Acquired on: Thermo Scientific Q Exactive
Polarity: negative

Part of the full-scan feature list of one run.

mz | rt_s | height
860.938 | 1043 | 2.4e5
118.969 | 1043 | 2.4e5
248.997 | 1043 | 1.9e5
426.737 | 1043 | 1.6e5
509.967 | 1043 | 1.6e5
155.032 | 1043 | 1.5e5
520.973 | 1043 | 1.4e5
664.984 | 1044 | 3.4e5
729.946 | 1044 | 2.5e5
840.971 | 1044 | 2.3e5
545.480 | 1044 | 2.0e5
833.976 | 1044 | 1.8e5
137.028 | 1044 | 1.5e5
753.936 | 1044 | 1.4e5
677.495 | 1044 | 7.9e4
103.040 | 1045 | 2.5e5
566.971 | 1045 | 2.2e5
823.958 | 1045 | 1.4e5
692.973 | 1045 | 3.1e5
201.020 | 1045 | 2.3e5
197.049 | 1045 | 1.6e5
876.940 | 1045 | 1.0e5
692.938 | 1046 | 4.3e5
331.000 | 1046 | 3.8e5
918.979 | 1046 | 3.0e5
390.001 | 1046 | 2.7e5
744.911 | 1046 | 1.4e5
486.006 | 1046 | 3.1e5
413.003 | 1046 | 2.1e5
203.033 | 1046 | 1.7e5
633.979 | 1047 | 4.2e5
342.979 | 1047 | 3.8e5
659.953 | 1047 | 3.5e5
781.002 | 1047 | 3.5e5
560.978 | 1047 | 2.4e5
541.978 | 1047 | 2.1e5
942.940 | 1047 | 2.1e5
478.975 | 1047 | 1.9e5
616.985 | 1047 | 1.8e5
670.467 | 1047 | 1.7e5
328.794 | 1047 | 7.7e4
700.954 | 1048 | 4.2e5
804.954 | 1048 | 3.3e5
568.010 | 1048 | 2.8e5
746.986 | 1048 | 2.6e5
587.964 | 1048 | 2.5e5
823.985 | 1048 | 2.3e5
396.972 | 1048 | 2.0e5
495.006 | 1048 | 1.7e5
140.840 | 1048 | 1.2e5
607.472 | 1048 | 4.0e5
966.959 | 1048 | 3.9e5
636.493 | 1048 | 3.8e5
705.986 | 1048 | 3.1e5
891.025 | 1048 | 3.1e5
915.987 | 1048 | 3.1e5
939.447 | 1048 | 2.9e5
730.476 | 1048 | 2.5e5
210.000 | 1048 | 2.4e5
881.971 | 1048 | 2.0e5
529.970 | 1048 | 1.5e5
411.254 | 1048 | 8.9e4
717.018 | 1049 | 4.4e5
986.010 | 1049 | 4.4e5
850.024 | 1049 | 4.0e5
699.001 | 1049 | 3.9e5
741.956 | 1049 | 3.8e5
689.475 | 1049 | 3.7e5
537.016 | 1049 | 3.5e5
308.031 | 1049 | 3.1e5
813.015 | 1049 | 2.6e5
796.957 | 1049 | 2.5e5
782.957 | 1049 | 2.2e5
129.092 | 1049 | 1.7e5
245.997 | 1049 | 8.6e4
862.505 | 1049 | 3.6e5
809.522 | 1049 | 3.6e5
676.965 | 1049 | 3.5e5
582.968 | 1049 | 3.2e5
944.507 | 1049 | 3.0e5
898.446 | 1049 | 2.8e5
722.950 | 1049 | 2.3e5
886.964 | 1049 | 2.1e5
586.483 | 1049 | 2.1e5
932.025 | 1049 | 1.9e5
510.016 | 1049 | 1.9e5
504.996 | 1049 | 1.7e5
135.045 | 1049 | 1.6e5
138.020 | 1049 | 1.3e5
615.953 | 1050 | 2.9e5
98.975 | 1050 | 2.8e5
140.985 | 1050 | 1.9e5
140.982 | 1050 | 1.3e5
774.942 | 1050 | 4.2e5
604.515 | 1050 | 2.7e5
687.020 | 1050 | 2.6e5
838.043 | 1050 | 2.6e5
180.932 | 1050 | 2.5e5
551.449 | 1050 | 2.2e5
550.622 | 1050 | 2.1e5
891.525 | 1050 | 2.1e5
677.496 | 1050 | 1.7e5
938.947 | 1051 | 4.2e5
710.968 | 1051 | 4.0e5
628.965 | 1051 | 3.2e5
717.995 | 1051 | 2.9e5
956.487 | 1051 | 2.7e5
340.990 | 1051 | 2.0e5
118.041 | 1051 | 1.8e5
903.505 | 1052 | 3.8e5
756.041 | 1052 | 3.8e5
850.524 | 1052 | 3.2e5
389.006 | 1052 | 3.0e5
603.972 | 1052 | 3.0e5
550.618 | 1052 | 2.9e5
619.020 | 1052 | 2.7e5
674.981 | 1052 | 2.6e5
689.976 | 1052 | 2.5e5
897.497 | 1052 | 2.3e5
510.974 | 1052 | 2.1e5
856.945 | 1052 | 4.5e5
471.985 | 1052 | 3.7e5
563.013 | 1052 | 3.5e5
950.928 | 1052 | 3.2e5
592.977 | 1052 | 3.1e5
942.997 | 1052 | 3.0e5
541.966 | 1052 | 2.9e5
344.813 | 1052 | 2.9e5
686.962 | 1052 | 2.7e5
742.958 | 1052 | 2.4e5
920.546 | 1052 | 1.9e5
141.048 | 1052 | 1.4e5
973.026 | 1052 | 1.0e5
985.508 | 1052 | 9.9e4
345.222 | 1053 | 3.2e5
551.444 | 1053 | 2.5e5
979.949 | 1053 | 2.5e5
292.011 | 1053 | 2.1e5
797.543 | 1053 | 1.8e5
493.492 | 1053 | 3.3e5
521.967 | 1053 | 3.0e5
587.976 | 1054 | 4.4e5
645.517 | 1054 | 4.4e5
686.519 | 1054 | 4.3e5
554.015 | 1054 | 3.2e5
428.014 | 1054 | 3.1e5
595.993 | 1054 | 3.0e5
715.982 | 1054 | 2.5e5
824.961 | 1054 | 2.2e5
551.975 | 1054 | 2.1e5
775.442 | 1054 | 2.1e5
685.976 | 1054 | 2.0e5
764.940 | 1054 | 1.9e5
823.957 | 1054 | 1.8e5
810.023 | 1054 | 1.7e5
697.958 | 1054 | 1.0e5
897.945 | 1054 | 4.4e5
412.967 | 1054 | 2.6e5
82.003 | 1054 | 2.2e5
513.989 | 1054 | 2.1e5
816.443 | 1054 | 2.0e5
140.009 | 1054 | 1.9e5
101.010 | 1054 | 1.7e5
183.013 | 1055 | 4.3e5
525.469 | 1055 | 2.7e5
787.988 | 1055 | 2.1e5
322.995 | 1055 | 2.0e5
636.018 | 1055 | 1.7e5
427.300 | 1055 | 1.6e5
443.996 | 1055 | 1.5e5
594.961 | 1055 | 4.2e5
623.982 | 1055 | 3.7e5
836.977 | 1055 | 3.6e5
124.002 | 1055 | 3.4e5
562.971 | 1055 | 2.5e5
486.006 | 1055 | 2.2e5
770.947 | 1055 | 2.1e5
643.978 | 1055 | 2.0e5
210.000 | 1055 | 1.9e5
593.030 | 1055 | 8.3e4
550.948 | 1056 | 3.8e5
651.937 | 1056 | 3.6e5
599.958 | 1056 | 3.6e5
493.985 | 1056 | 3.2e5
442.964 | 1056 | 2.9e5
180.041 | 1056 | 2.3e5
236.065 | 1056 | 2.1e5
674.951 | 1056 | 1.8e5
533.949 | 1056 | 1.8e5
492.006 | 1056 | 1.7e5
860.937 | 1056 | 1.7e5
826.913 | 1056 | 1.6e5
846.944 | 1056 | 1.5e5
430.984 | 1056 | 1.4e5
410.721 | 1056 | 1.4e5
346.011 | 1057 | 3.0e5
610.935 | 1057 | 2.9e5
262.876 | 1057 | 2.8e5
213.086 | 1057 | 2.2e5
744.912 | 1057 | 1.8e5
682.937 | 1057 | 1.8e5
565.940 | 1057 | 1.7e5
591.971 | 1057 | 1.6e5
604.958 | 1057 | 1.3e5
654.922 | 1057 | 1.2e5
630.960 | 1057 | 4.3e5
475.950 | 1057 | 3.7e5
180.931 | 1057 | 3.2e5
98.975 | 1057 | 3.0e5
536.947 | 1057 | 2.9e5
696.932 | 1057 | 2.8e5
411.982 | 1057 | 2.7e5
569.933 | 1057 | 2.7e5
600.934 | 1057 | 2.1e5
495.946 | 1057 | 2.1e5
575.988 | 1057 | 2.0e5
662.909 | 1057 | 1.9e5
522.954 | 1057 | 1.6e5
512.958 | 1057 | 1.6e5
227.005 | 1057 | 1.5e5
137.028 | 1057 | 1.3e5
484.467 | 1057 | 1.3e5
451.975 | 1057 | 1.1e5
756.953 | 1057 | 1.1e5
548.956 | 1058 | 3.7e5
533.985 | 1058 | 3.4e5
614.929 | 1058 | 2.6e5
196.983 | 1058 | 2.6e5
580.905 | 1058 | 2.6e5
487.930 | 1058 | 2.5e5
130.060 | 1058 | 2.3e5
528.932 | 1058 | 2.1e5
568.985 | 1058 | 2.1e5
380.935 | 1058 | 1.9e5
264.008 | 1058 | 1.9e5
329.980 | 1058 | 1.7e5
492.907 | 1058 | 1.5e5
166.994 | 1058 | 1.5e5
426.935 | 1058 | 1.5e5
510.943 | 1058 | 1.5e5
138.988 | 1058 | 1.2e5
574.911 | 1058 | 9.7e4
384.951 | 1058 | 4.3e5
466.954 | 1058 | 3.6e5
518.931 | 1058 | 1.9e5
245.997 | 1058 | 1.8e5
470.925 | 1058 | 1.3e5
462.938 | 1058 | 1.0e5
386.943 | 1059 | 4.3e5
458.910 | 1059 | 4.2e5
196.994 | 1059 | 3.8e5
450.922 | 1059 | 2.7e5
330.964 | 1059 | 2.3e5
232.979 | 1059 | 2.0e5
410.904 | 1059 | 1.7e5
646.877 | 1059 | 1.6e5
173.957 | 1059 | 1.5e5
572.918 | 1059 | 1.4e5
329.175 | 1059 | 1.1e5
155.065 | 1059 | 1.1e5
232.925 | 1059 | 1.0e5
174.955 | 1059 | 8.5e4
242.965 | 1059 | 8.2e4
101.981 | 1059 | 3.8e5
368.919 | 1059 | 2.9e5
222.915 | 1059 | 2.7e5
436.928 | 1059 | 2.6e5
298.932 | 1059 | 2.3e5
388.922 | 1059 | 1.8e5
564.874 | 1059 | 1.8e5
498.902 | 1059 | 1.5e5
280.969 | 1059 | 1.4e5
408.912 | 1059 | 1.3e5
588.835 | 1059 | 1.1e5
264.953 | 1059 | 9.8e4
490.915 | 1059 | 9.7e4
542.892 | 1059 | 8.8e4
247.976 | 1059 | 7.8e4
533.977 | 1059 | 7.7e4
414.946 | 1059 | 6.2e4
435.944 | 1059 | 6.1e4
302.948 | 1060 | 3.4e5
416.899 | 1060 | 1.8e5
158.939 | 1060 | 1.8e5
232.965 | 1060 | 1.2e5
179.976 | 1060 | 1.2e5
402.917 | 1060 | 7.8e4
121.031 | 1060 | 7.0e4
283.029 | 1060 | 6.9e4
312.914 | 1060 | 6.8e4
276.950 | 1060 | 6.8e4
240.992 | 1060 | 5.9e4
114.980 | 1060 | 5.7e4
362.972 | 1060 | 5.7e4
258.047 | 1060 | 5.5e4
248.960 | 1061 | 1.3e5
143.071 | 1061 | 1.2e5
117.929 | 1061 | 1.2e5
412.883 | 1061 | 9.2e4
344.932 | 1061 | 8.0e4
520.910 | 1061 | 6.4e4
99.926 | 1061 | 6.2e4
556.887 | 1061 | 5.1e4
220.945 | 1061 | 4.0e5
268.924 | 1061 | 3.6e5
286.916 | 1061 | 2.6e5
306.919 | 1061 | 2.0e5
354.925 | 1061 | 1.9e5
326.909 | 1061 | 1.3e5
202.953 | 1061 | 1.2e5
482.871 | 1061 | 1.2e5
346.911 | 1061 | 8.8e4
392.881 | 1061 | 8.0e4
612.797 | 1061 | 7.1e4
322.950 | 1061 | 6.9e4
494.886 | 1061 | 5.9e4
287.969 | 1061 | 5.2e4
240.947 | 1062 | 4.4e5
294.904 | 1062 | 4.2e5
144.975 | 1062 | 3.6e5
334.896 | 1062 | 3.5e5
272.922 | 1062 | 1.7e5
438.907 | 1062 | 1.1e5
182.988 | 1062 | 1.0e5
164.978 | 1062 | 9.7e4
320.914 | 1062 | 9.4e4
177.983 | 1062 | 8.8e4
347.886 | 1062 | 8.6e4
254.961 | 1062 | 7.1e4
378.886 | 1062 | 7.0e4
330.880 | 1062 | 6.7e4
328.901 | 1062 | 6.1e4
238.958 | 1062 | 6.0e4
99.038 | 1062 | 3.0e5
206.950 | 1062 | 1.6e5
356.904 | 1062 | 8.2e4
460.889 | 1062 | 4.6e4
256.996 | 1063 | 9.0e4
80.012 | 1063 | 8.4e4
176.044 | 1063 | 7.8e4
352.006 | 1063 | 6.6e4
99.046 | 1063 | 6.5e4
367.882 | 1063 | 5.1e4
212.090 | 1063 | 4.4e4
130.060 | 1063 | 2.0e5
97.000 | 1063 | 1.9e5
400.868 | 1063 | 1.8e5
107.036 | 1063 | 1.5e5
91.030 | 1063 | 1.1e5
92.025 | 1063 | 9.7e4
95.010 | 1063 | 8.8e4
134.036 | 1063 | 7.1e4
122.036 | 1063 | 6.8e4
78.981 | 1063 | 6.7e4
145.052 | 1063 | 6.5e4
179.049 | 1063 | 5.8e4
220.918 | 1063 | 5.6e4
122.968 | 1063 | 5.1e4
134.973 | 1064 | 3.0e5
198.965 | 1064 | 1.9e5
224.916 | 1064 | 1.8e5
244.906 | 1064 | 1.2e5
264.908 | 1064 | 1.1e5
198.936 | 1064 | 8.1e4
436.844 | 1064 | 4.6e4
96.939 | 1065 | 1.9e5
96.960 | 1065 | 1.4e5
178.980 | 1065 | 8.4e4
278.932 | 1065 | 8.0e4
158.944 | 1065 | 6.5e4
204.877 | 1065 | 4.9e4
370.873 | 1065 | 4.9e4
440.860 | 1065 | 4.7e4
204.913 | 1065 | 1.3e5
143.999 | 1065 | 4.8e4
99.046 | 1066 | 7.4e4
155.065 | 1066 | 5.7e4
178.896 | 1066 | 4.9e4
112.052 | 1066 | 1.9e5
94.951 | 1066 | 8.5e4
214.939 | 1066 | 7.2e4
78.936 | 1066 | 7.1e4
98.975 | 1067 | 2.0e5
178.963 | 1067 | 7.9e4
118.951 | 1067 | 1.3e5
99.038 | 1068 | 1.8e5
78.981 | 1068 | 7.5e4
248.986 | 1068 | 6.8e4
159.009 | 1068 | 6.2e4
98.974 | 1069 | 1.4e5
180.977 | 1069 | 7.1e4
141.966 | 1069 | 5.4e4
122.025 | 1069 | 4.4e4
96.939 | 1069 | 2.2e5
112.052 | 1069 | 1.7e5
96.960 | 1069 | 1.5e5
94.951 | 1069 | 9.8e4
180.952 | 1070 | 5.6e4
145.971 | 1070 | 5.2e4
183.069 | 1070 | 3.9e4
